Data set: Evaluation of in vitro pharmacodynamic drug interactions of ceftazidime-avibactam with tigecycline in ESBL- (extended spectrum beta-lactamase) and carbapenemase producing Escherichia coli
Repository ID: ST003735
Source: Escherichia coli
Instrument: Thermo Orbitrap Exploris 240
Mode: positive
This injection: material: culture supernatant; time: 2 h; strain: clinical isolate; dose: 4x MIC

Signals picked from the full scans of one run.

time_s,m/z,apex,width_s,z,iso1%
671,603.334,1.9e6,16,1,33
671,390.211,1.8e6,10,2,35
671,389.239,1.5e6,9,1,15
671,231.097,6.6e5,15,-,-
673,86.096,7.3e6,58,-,-
673,150.058,4.7e6,7,-,-
673,104.070,3.9e6,14,-,-
673,74.060,1.7e6,24,-,-
673,288.213,1.4e6,10,-,-
674,120.065,4.5e6,12,-,-
674,289.200,3.4e6,8,1,6
675,375.223,3.4e6,8,1,22
675,274.212,2.2e6,8,1,14
676,376.171,3.6e6,8,1,18
676,690.402,9.3e5,7,1,31
677,201.087,4.7e6,6,1,9
677,387.187,1.6e6,12,1,21
677,604.282,1.2e6,7,1,27
677,225.123,1.1e6,10,1,10
678,625.340,5.2e6,9,1,31
679,342.177,3.7e6,8,1,14
679,313.174,2.6e6,8,2,35
679,665.361,7.1e5,8,1,29
680,207.097,3.0e6,6,1,10
680,317.218,1.8e6,7,-,-
680,375.206,1.7e6,13,1,25
680,240.098,1.1e6,6,-,-
680,189.087,9.2e5,7,-,-
680,388.182,8.2e5,12,1,17
680,330.202,6.4e5,9,1,22
681,334.179,1.9e6,7,2,26
681,321.192,9.8e5,11,2,28
682,601.341,2.0e6,7,1,25
682,584.339,1.4e6,10,1,28
682,746.382,1.3e6,8,1,37
682,641.376,1.0e6,14,1,39
682,472.203,7.2e5,9,1,18
682,463.203,6.2e5,5,-,-
683,375.235,9.2e5,10,1,16
683,255.134,7.0e5,9,-,-
684,558.324,3.0e6,7,1,25
684,218.113,2.3e6,6,1,7
684,486.292,1.7e6,10,1,23
684,177.087,7.6e5,6,-,-
684,451.229,6.3e5,10,1,25
685,104.070,3.2e6,67,-,-
685,241.079,1.5e6,6,-,-
686,120.065,4.2e6,6,-,-
686,260.186,9.1e5,18,-,-
686,417.245,7.4e5,15,-,-
686,320.145,7.2e5,9,-,-
686,354.115,6.3e5,7,-,-
686,501.230,6.2e5,12,1,20
687,440.237,1.3e6,17,1,11
687,156.077,8.7e5,10,-,-
687,277.127,6.8e5,11,-,-
687,237.134,6.1e5,10,-,-
688,408.222,7.2e5,9,2,49
688,402.245,6.6e5,15,1,24
688,276.119,6.1e5,6,-,-
689,403.230,4.8e6,8,1,18
689,150.058,4.2e6,8,-,-
690,476.282,6.0e6,7,1,22
691,356.192,7.3e5,17,1,19
692,472.214,1.3e6,6,1,21
692,440.166,1.1e6,6,1,22
692,282.179,1.0e6,12,-,-
692,278.153,8.5e5,11,-,-
692,517.225,8.1e5,9,-,-
692,259.129,7.1e5,7,-,-
692,643.351,7.0e5,8,1,35
693,90.055,4.8e6,9,-,-
693,150.058,4.2e6,7,-,-
693,120.065,4.1e6,13,-,-
693,542.256,1.9e6,12,1,24
693,226.082,1.5e6,9,1,11
693,601.793,7.4e5,10,2,56
693,260.253,6.4e5,8,-,-
693,564.238,6.3e5,12,1,33
693,296.109,6.1e5,8,-,-
693,260.208,8.5e5,14,-,-
694,519.386,2.0e6,10,1,32
694,602.325,1.8e6,7,1,27
694,207.097,1.8e6,9,1,12
694,485.235,1.6e6,17,1,19
694,253.085,8.3e5,12,-,-
694,632.335,6.5e5,9,1,27
694,294.173,6.3e5,6,2,29
695,597.334,5.3e6,7,1,30
695,242.186,4.2e6,15,1,12
695,261.194,2.7e6,15,1,10
695,810.361,2.6e6,9,1,44
695,554.304,1.6e6,8,1,28
695,379.208,9.2e5,10,-,-
695,86.095,7.7e5,15,-,-
696,294.167,1.3e6,12,1,17
696,147.113,1.2e6,17,-,-
696,630.271,9.3e5,7,1,25
696,248.124,8.2e5,8,1,26
697,205.082,3.6e6,6,1,7
